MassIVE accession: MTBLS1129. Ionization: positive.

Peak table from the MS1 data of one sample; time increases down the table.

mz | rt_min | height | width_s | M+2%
399.188 | 2.73 | 5.4e3 | 3 | -
571.608 | 2.73 | 5.1e3 | 2 | -
723.859 | 2.73 | 4.9e3 | 3 | -
909.464 | 2.74 | 1.5e4 | 3 | -
663.313 | 2.74 | 1.3e4 | 2 | -
928.439 | 2.74 | 9.0e3 | 3 | -
597.776 | 2.74 | 8.4e3 | 2 | -
403.212 | 2.74 | 8.4e3 | 2 | -
736.361 | 2.74 | 7.9e3 | 2 | -
641.329 | 2.74 | 4.9e3 | 2 | -
455.195 | 2.74 | 4.7e3 | 2 | -
395.225 | 2.74 | 2.0e4 | 2 | -
712.329 | 2.74 | 1.6e4 | 2 | -
510.299 | 2.74 | 1.3e4 | 2 | -
620.310 | 2.74 | 9.6e3 | 3 | -
444.283 | 2.74 | 8.6e3 | 2 | -
530.308 | 2.74 | 8.4e3 | 3 | -
461.254 | 2.74 | 7.7e3 | 3 | -
637.309 | 2.74 | 5.6e3 | 3 | -
481.505 | 2.74 | 5.3e3 | 2 | -
849.435 | 2.74 | 5.2e3 | 2 | -
621.364 | 2.74 | 5.2e3 | 3 | -
353.873 | 2.74 | 4.9e3 | 3 | -
824.068 | 2.75 | 2.3e4 | 2 | -
456.684 | 2.75 | 1.5e4 | 2 | -
556.295 | 2.75 | 1.5e4 | 2 | -
431.248 | 2.75 | 1.3e4 | 3 | -
484.924 | 2.75 | 1.2e4 | 2 | -
413.883 | 2.75 | 1.2e4 | 2 | -
364.649 | 2.75 | 1.0e4 | 3 | -
628.045 | 2.75 | 1.0e4 | 2 | -
574.331 | 2.75 | 1.0e4 | 2 | -
430.995 | 2.75 | 9.5e3 | 2 | -
627.798 | 2.75 | 9.0e3 | 2 | -
444.275 | 2.75 | 8.8e3 | 3 | -
478.236 | 2.75 | 8.7e3 | 2 | -
536.603 | 2.75 | 8.3e3 | 2 | -
478.485 | 2.75 | 7.3e3 | 2 | -
502.636 | 2.75 | 6.1e3 | 2 | -
836.719 | 2.75 | 5.7e3 | 2 | -
